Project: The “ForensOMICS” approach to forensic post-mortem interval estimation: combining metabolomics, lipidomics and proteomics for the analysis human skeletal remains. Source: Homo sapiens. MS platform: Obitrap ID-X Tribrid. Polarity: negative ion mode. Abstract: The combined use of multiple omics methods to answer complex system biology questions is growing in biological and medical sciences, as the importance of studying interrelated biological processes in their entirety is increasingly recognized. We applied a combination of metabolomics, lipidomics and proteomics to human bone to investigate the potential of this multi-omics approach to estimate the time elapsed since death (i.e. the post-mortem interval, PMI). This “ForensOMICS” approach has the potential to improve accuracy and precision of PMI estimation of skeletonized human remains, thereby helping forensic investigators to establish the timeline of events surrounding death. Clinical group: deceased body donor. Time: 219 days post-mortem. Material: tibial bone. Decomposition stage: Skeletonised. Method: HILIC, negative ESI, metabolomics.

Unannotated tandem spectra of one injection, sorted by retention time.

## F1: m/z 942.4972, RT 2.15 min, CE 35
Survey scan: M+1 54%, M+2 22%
100.933  76, 101.127  7, 115.920  52, 158.975  100, 219.114  11, 296.759  11, 566.064  13

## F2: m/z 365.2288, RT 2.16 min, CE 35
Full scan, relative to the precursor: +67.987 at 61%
128.004  24, 251.237  25, 285.239  23, 287.113  21, 297.242  100, 329.196  25, 365.234  60

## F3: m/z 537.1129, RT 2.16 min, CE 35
88.905  9, 112.985  21, 173.106  9, 185.816  9, 223.027  100, 226.207  9, 239.058  25, 336.001  10, 387.187  9

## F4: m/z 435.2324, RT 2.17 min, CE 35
83.120  33, 113.094  30, 149.009  36, 152.995  49, 165.040  100, 167.037  39, 175.906  30, 201.004  32, 255.954  31, 281.949  31,
299.258  82, 317.773  30, 348.976  29, 367.246  75, 378.442  29

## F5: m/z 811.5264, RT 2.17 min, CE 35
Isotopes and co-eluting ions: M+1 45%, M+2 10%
100.933  3, 103.875  3, 115.920  2, 158.975  7, 185.128  3, 237.787  3, 242.185  3, 332.919  4, 365.906  4, 446.082  4,
538.887  4, 539.392  10, 541.854  4, 581.436  4, 620.379  4, 643.496  4, 714.785  4, 748.531  100, 811.526  26

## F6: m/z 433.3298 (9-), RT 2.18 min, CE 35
165.040  100, 173.403  42, 173.412  11, 240.391  4, 365.229  6, 433.330  14, 845.196  4, 1515.019  4, 1918.526  8

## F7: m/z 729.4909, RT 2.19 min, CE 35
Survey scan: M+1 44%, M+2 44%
100.934  5, 130.087  7, 151.088  6, 168.114  7, 216.157  4, 367.295  6, 411.263  9, 448.355  6, 450.371  36, 468.382  35,
498.392  9, 691.501  9, 693.519  100, 729.496  78

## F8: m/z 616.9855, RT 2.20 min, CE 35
84.990  25, 92.957  8, 100.094  9, 111.032  8, 133.101  10, 149.848  11, 251.211  9, 375.238  21, 480.295  100, 481.298  23,
570.345  40, 571.346  21

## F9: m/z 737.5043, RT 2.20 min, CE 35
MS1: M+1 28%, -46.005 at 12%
87.872  2, 97.036  2, 100.902  2, 130.086  8, 146.074  3, 151.087  4, 153.155  3, 176.066  3, 186.123  5, 274.309  4,
294.812  4, 297.110  4, 372.784  5, 411.259  4, 448.352  30, 466.363  35, 496.374  11, 665.388  5, 691.499  100, 691.568  5

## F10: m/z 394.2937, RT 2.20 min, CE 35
73.538  10, 77.882  9, 84.416  8, 125.578  9, 161.762  10, 172.023  9, 173.402  100, 173.411  71, 196.646  10, 306.279  10

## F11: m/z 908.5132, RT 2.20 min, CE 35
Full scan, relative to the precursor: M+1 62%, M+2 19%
100.933  66, 102.995  6, 115.920  62, 148.829  11, 158.975  100, 171.105  9, 171.973  9, 173.219  9, 226.185  10, 250.955  10,
287.165  11

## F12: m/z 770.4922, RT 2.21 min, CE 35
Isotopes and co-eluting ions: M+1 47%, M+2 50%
95.995  6, 100.933  11, 107.008  7, 112.907  7, 190.815  10, 262.327  12, 287.042  14, 302.362  11, 408.683  14, 479.157  12,
637.748  14, 734.516  100, 770.493  58

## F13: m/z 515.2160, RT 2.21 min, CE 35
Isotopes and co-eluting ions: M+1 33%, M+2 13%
79.957  6, 146.961  4, 174.955  18, 209.930  3, 242.943  7, 310.932  4, 335.066  3, 364.944  3, 403.153  4, 469.330  7,
479.242  3, 515.216  100

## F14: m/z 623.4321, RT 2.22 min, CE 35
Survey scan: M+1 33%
100.933  91, 145.828  37, 158.975  100, 160.129  45, 293.174  48, 295.227  98, 315.060  67, 329.214  96, 406.337  48, 447.158  97,
579.410  57

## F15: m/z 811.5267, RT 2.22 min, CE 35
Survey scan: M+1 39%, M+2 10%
100.933  20, 106.853  16, 109.867  13, 129.165  18, 158.974  26, 163.059  18, 196.861  19, 358.753  21, 511.958  23, 714.284  23,
748.530  100, 811.523  40

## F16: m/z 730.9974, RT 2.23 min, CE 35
100.933  17, 127.925  14, 134.988  100, 158.976  25, 201.201  15, 215.122  14, 275.860  14, 451.375  37, 462.289  31, 469.383  27,
540.524  14, 552.340  25, 589.677  14, 684.432  32, 694.523  88

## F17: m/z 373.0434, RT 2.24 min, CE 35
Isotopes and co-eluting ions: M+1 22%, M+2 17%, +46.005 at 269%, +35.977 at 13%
85.985  32, 91.022  54, 96.105  33, 140.171  32, 166.058  34, 177.018  100, 214.890  31, 225.006  33, 301.004  46

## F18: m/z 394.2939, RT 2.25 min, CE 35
78.185  9, 79.193  8, 102.550  8, 106.575  7, 113.565  7, 132.224  7, 143.454  9, 144.669  8, 147.080  8, 153.160  7,
173.406  100, 209.579  9, 303.313  9

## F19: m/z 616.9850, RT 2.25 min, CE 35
79.089  10, 122.884  11, 132.846  11, 181.794  11, 255.068  13, 294.044  11, 301.326  11, 335.894  11, 363.416  12, 375.237  17,
462.287  19, 480.295  100, 481.297  35, 502.423  12, 545.731  11, 570.344  53, 571.350  21, 606.690  12

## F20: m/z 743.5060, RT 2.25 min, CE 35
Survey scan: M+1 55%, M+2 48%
89.125  4, 92.123  4, 98.030  4, 98.110  4, 100.933  5, 113.947  5, 129.970  6, 130.087  10, 137.914  6, 138.103  6,
186.123  7, 188.098  7, 262.195  6, 297.243  10, 309.240  9, 450.368  49, 466.366  10, 468.378  38, 498.388  12, 560.256  10,
629.157  8, 707.530  100, 743.507  66

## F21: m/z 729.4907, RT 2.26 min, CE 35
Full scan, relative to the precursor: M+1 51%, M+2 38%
130.087  19, 143.854  15, 160.995  14, 178.970  13, 240.111  13, 287.762  14, 347.903  15, 450.369  29, 467.541  20, 468.381  37,
490.825  16, 550.262  14, 556.834  14, 684.644  14, 693.520  99, 729.495  100

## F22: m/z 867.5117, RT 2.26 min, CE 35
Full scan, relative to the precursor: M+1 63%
91.866  10, 99.925  13, 100.933  78, 115.920  45, 147.154  15, 158.974  100, 181.843  19, 191.179  15, 198.878  15, 406.954  21,
420.178  19, 757.405  23

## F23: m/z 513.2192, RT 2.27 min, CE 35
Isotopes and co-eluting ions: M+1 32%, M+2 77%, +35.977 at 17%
79.957  14, 92.938  4, 116.944  5, 158.061  4, 210.890  4, 226.774  5, 387.927  6, 441.146  18, 475.107  10, 477.122  19,
513.220  100

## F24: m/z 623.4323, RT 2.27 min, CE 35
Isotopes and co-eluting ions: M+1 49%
100.933  8, 138.031  6, 197.220  6, 254.301  7, 295.227  6, 326.191  56, 327.198  8, 360.048  7, 410.871  6, 436.452  6,
446.864  8, 623.433  100

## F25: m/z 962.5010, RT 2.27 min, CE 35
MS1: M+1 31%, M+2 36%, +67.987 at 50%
127.883  30, 143.004  35, 183.083  38, 185.891  42, 790.227  56, 898.484  100, 916.496  57

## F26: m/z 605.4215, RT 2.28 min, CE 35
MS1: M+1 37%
81.946  14, 100.933  90, 112.904  16, 115.920  52, 158.975  78, 279.231  26, 291.195  51, 307.172  41, 325.183  99, 355.679  20,
498.990  17, 533.435  16, 605.424  100

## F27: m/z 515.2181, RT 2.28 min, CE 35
87.004  9, 174.955  55, 184.882  10, 242.942  27, 255.093  10, 333.144  11, 341.271  12, 376.187  9, 400.724  12, 441.144  27,
443.144  13, 469.330  17, 477.122  20, 479.119  37, 515.217  100

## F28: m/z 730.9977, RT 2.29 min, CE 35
100.934  23, 108.065  18, 115.921  22, 134.988  100, 158.976  27, 232.806  19, 236.937  20, 254.917  25, 462.288  43, 545.436  23,
552.337  40, 594.388  31, 684.433  26

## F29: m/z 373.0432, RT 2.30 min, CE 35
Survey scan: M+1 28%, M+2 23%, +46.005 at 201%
67.031  42, 158.161  46, 163.040  55, 173.056  43, 174.955  48, 177.018  100, 182.017  40, 193.809  48, 282.996  59, 304.912  41,
327.290  83

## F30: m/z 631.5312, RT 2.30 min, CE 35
97.911  18, 126.926  21, 164.102  17, 299.257  100, 505.028  19, 510.295  22

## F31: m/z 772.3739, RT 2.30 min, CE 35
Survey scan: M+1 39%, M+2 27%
97.062  18, 100.933  76, 115.920  55, 158.974  100, 168.924  23, 172.121  28, 301.886  32, 333.068  35, 342.068  36, 458.174  31,
462.284  65, 594.382  56, 642.299  34, 726.476  49

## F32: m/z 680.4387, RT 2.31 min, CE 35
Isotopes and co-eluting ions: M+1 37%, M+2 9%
92.023  1, 96.959  4, 255.765  1, 285.048  1, 306.264  1, 316.007  1, 376.233  1, 392.304  1, 403.717  1, 419.196  1,
435.417  1, 450.126  1, 635.418  5, 680.438  100

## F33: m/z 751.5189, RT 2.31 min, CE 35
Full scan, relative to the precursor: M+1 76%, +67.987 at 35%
89.947  13, 112.985  20, 128.922  18, 157.097  23, 177.225  27, 185.904  29, 209.180  26, 220.112  29, 262.323  27, 549.063  27,
566.150  27, 705.513  100

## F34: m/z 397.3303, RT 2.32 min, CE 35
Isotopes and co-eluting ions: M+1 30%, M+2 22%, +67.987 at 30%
73.993  6, 252.788  10, 260.872  24, 328.858  8, 332.358  7, 335.330  42, 351.081  8, 372.114  7, 379.319  16, 397.330  100

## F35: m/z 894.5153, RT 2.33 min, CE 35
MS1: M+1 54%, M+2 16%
94.878  5, 95.888  4, 114.864  5, 129.067  8, 150.004  7, 158.974  9, 169.200  8, 177.004  7, 210.087  9, 231.873  8,
265.175  8, 271.103  12, 308.084  9, 401.177  30, 419.680  11, 621.715  9, 816.088  9, 876.504  100, 894.516  30

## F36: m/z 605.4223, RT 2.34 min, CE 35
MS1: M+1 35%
100.933  42, 112.985  10, 115.920  25, 129.824  9, 158.975  48, 184.092  12, 188.819  9, 191.097  9, 241.978  9, 279.231  14,
291.195  45, 307.172  90, 310.238  10, 325.183  100, 355.391  11, 445.529  14, 605.424  76

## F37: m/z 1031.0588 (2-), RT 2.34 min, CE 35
158.424  12, 173.407  100, 178.726  11, 205.509  16, 212.385  13, 249.183  15, 303.308  16, 363.856  15, 364.242  13, 449.436  15,
534.015  17, 545.564  15, 593.283  18, 640.186  15, 674.373  16, 684.329  17, 714.338  24, 832.016  15, 875.501  49, 897.512  29,
1038.127  17, 1069.991  16, 1226.644  17, 1252.199  17, 1495.873  19, 1518.394  19

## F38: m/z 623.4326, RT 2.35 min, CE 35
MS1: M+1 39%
76.029  11, 92.938  10, 137.061  11, 310.906  11, 326.190  67, 607.101  12, 623.433  100

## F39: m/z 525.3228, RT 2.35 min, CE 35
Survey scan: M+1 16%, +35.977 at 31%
71.090  12, 80.965  64, 120.857  13, 185.045  12, 200.224  14, 271.330  13, 463.206  14, 525.323  100

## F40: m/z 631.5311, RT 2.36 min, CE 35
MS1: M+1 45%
103.976  19, 137.169  17, 155.064  17, 155.156  17, 158.975  23, 223.155  16, 248.773  21, 258.081  18, 299.258  100, 308.744  16,
333.691  17, 341.053  18, 369.153  20, 421.139  17, 479.941  20
